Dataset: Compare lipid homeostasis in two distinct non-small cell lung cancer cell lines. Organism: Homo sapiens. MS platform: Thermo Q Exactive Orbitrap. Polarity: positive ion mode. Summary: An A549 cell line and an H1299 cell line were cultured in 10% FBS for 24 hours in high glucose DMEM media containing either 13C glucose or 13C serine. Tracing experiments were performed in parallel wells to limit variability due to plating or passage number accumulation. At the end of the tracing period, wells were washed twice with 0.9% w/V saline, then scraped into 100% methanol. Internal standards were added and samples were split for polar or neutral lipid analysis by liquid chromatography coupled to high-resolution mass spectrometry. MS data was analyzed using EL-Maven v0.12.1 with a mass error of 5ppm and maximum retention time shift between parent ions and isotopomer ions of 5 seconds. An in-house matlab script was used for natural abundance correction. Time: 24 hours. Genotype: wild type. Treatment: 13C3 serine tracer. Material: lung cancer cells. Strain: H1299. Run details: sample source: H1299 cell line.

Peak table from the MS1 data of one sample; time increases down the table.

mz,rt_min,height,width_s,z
834.7000,19.53,4.0e5,13,-
854.7985,19.53,3.3e5,17,-
812.7653,19.54,1.2e6,13,-
551.5035,19.55,2.9e5,17,-
876.8018,19.55,2.9e5,18,1
724.6817,19.56,8.6e5,10,1
809.7436,19.56,2.6e5,21,-
926.8179,19.60,4.6e5,24,1
729.6372,19.60,2.5e5,10,1
808.7402,19.61,4.9e5,20,-
689.6444,19.61,3.5e5,10,1
577.5192,19.62,4.6e5,25,1
928.7735,19.62,4.3e5,21,1
752.7495,19.64,1.6e5,10,1
880.7971,19.68,2.3e5,17,-
871.7159,19.69,7.7e5,18,-
872.7194,19.72,4.2e5,18,1
891.8124,19.72,2.1e5,18,-
760.5904,19.87,1.8e5,7,1
622.7396,19.87,1.6e5,7,1
524.7717,19.88,1.9e5,10,-
